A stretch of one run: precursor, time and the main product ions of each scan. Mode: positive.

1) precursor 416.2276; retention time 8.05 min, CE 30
strong (>30%): 54.9194 57.4440 88.4731 239.3890 342.4721

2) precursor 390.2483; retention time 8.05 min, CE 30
strong (>30%): 149.0229
medium (5-30%): 71.0854 81.4787 84.1034 151.7427

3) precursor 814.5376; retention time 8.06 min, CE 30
strong (>30%): 184.0734
medium (5-30%): 86.0965 146.9810 157.7994 486.5460 524.3123 631.4725
weak (<5%): 217.7686

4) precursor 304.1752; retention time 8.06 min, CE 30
strong (>30%): 102.8641 147.7019 164.6709 235.6032

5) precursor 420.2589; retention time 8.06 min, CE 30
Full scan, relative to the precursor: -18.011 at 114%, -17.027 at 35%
strong (>30%): 84.0563 99.0438 116.1261 237.1619 411.3932

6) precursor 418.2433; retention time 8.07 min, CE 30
strong (>30%): 80.5310 90.0650 113.1837 383.1121 392.3948

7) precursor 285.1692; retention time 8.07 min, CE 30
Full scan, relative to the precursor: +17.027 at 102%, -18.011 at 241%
strong (>30%): 68.5350 69.6582 75.7876 92.3950 97.9383 98.3071 143.0363

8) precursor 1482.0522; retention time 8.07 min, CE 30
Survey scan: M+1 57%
strong (>30%): 184.0732
medium (5-30%): 766.5353
weak (<5%): 716.5252

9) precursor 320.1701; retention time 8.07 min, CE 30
strong (>30%): 63.1712 67.7207 75.6195 199.8028 212.5980

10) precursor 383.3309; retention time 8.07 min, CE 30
strong (>30%): 109.1009 383.3311
medium (5-30%): 58.9905 94.0818 188.7899 199.0882

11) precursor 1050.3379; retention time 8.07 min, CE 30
strong (>30%): 123.1171 184.1705 202.1083 216.1241 285.1812 485.2863
medium (5-30%): 128.8291 166.1593 224.2771 367.2570 567.3607 568.3639 629.8119 1050.3357

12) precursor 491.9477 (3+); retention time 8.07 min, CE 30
strong (>30%): 163.8373 231.4385 270.8720 871.7852 989.3239 1148.3820

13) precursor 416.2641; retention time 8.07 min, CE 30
strong (>30%): 51.2945 58.6891 68.5994 87.0138 119.4796 171.7285 285.3059 303.9743

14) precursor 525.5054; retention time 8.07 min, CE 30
strong (>30%): 76.9475 123.1159 126.9698 492.1490

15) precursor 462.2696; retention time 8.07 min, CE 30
strong (>30%): 50.4326 51.8451 63.0734 111.7307 198.6114 315.0351

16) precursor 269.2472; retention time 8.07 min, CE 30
strong (>30%): 58.9608 105.0056 109.9597 121.1009

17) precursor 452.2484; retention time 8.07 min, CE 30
strong (>30%): 89.2635 102.7901 215.9871

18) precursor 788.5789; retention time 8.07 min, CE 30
strong (>30%): 146.9817 605.4540 729.4465
medium (5-30%): 86.0963 184.0731 299.2586 583.4713 606.4562 730.4537
weak (<5%): 487.2240

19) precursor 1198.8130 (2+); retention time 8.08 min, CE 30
strong (>30%): 184.0735
medium (5-30%): 358.3228 502.3315 502.4335 524.3145 538.4866 643.4746 649.8210 788.5236 804.5439 826.5360 842.0969 1145.8810 1222.5212

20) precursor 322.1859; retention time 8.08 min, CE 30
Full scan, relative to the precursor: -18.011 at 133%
strong (>30%): 105.0092 107.0368 136.9399 244.2465

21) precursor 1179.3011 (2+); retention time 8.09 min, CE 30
strong (>30%): 184.0732
medium (5-30%): 185.0782 363.1705 518.5239 524.3134 525.3264 605.4572 606.4534 643.4765 729.4626 730.4548 788.5208 789.5255 2299.8005

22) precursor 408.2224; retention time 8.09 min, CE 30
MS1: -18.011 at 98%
strong (>30%): 75.2415 81.3808 82.7907 103.9517 208.7476 312.5695

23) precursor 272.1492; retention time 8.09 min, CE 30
strong (>30%): 81.8697 112.1041 167.1063 209.1166 255.1236

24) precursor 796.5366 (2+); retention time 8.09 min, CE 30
strong (>30%): 184.0733
medium (5-30%): 381.5920 524.3118 525.3217 605.4571 606.4612 642.9277 733.9753 789.5223

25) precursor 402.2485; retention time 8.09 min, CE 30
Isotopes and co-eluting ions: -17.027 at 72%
strong (>30%): 61.5865 70.6401 105.8166 105.8569 332.6637 341.1800

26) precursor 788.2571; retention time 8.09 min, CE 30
strong (>30%): 146.9817 605.4540 729.4464
medium (5-30%): 86.0963 184.0733 299.2581 583.4722
weak (<5%): 487.2225

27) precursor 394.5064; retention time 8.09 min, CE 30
strong (>30%): 53.1132 59.5715 68.1152 127.2193 160.7305 314.7709 372.3075

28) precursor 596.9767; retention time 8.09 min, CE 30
strong (>30%): 202.1078 248.2453 302.7761 442.0910 454.7076

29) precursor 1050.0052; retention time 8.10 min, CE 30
strong (>30%): 123.1169 166.1588 184.1698 202.1075 216.1235 248.7665 284.1870 285.1807 385.2697 568.3694
medium (5-30%): 646.9978 709.1503

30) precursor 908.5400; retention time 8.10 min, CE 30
strong (>30%): 146.9816 184.0740 643.4727 767.4648 826.5455
medium (5-30%): 153.8320

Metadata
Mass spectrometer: Thermo Orbitrap ID-X Tribrid
This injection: run type: pooled QC; method: positive mode lipidomics, C18; chromatography: Reversed phase; Thermo Accucore Vanquish C18+ UHPLC (100 x 2.1mm, 1.5um); material: Worms
Data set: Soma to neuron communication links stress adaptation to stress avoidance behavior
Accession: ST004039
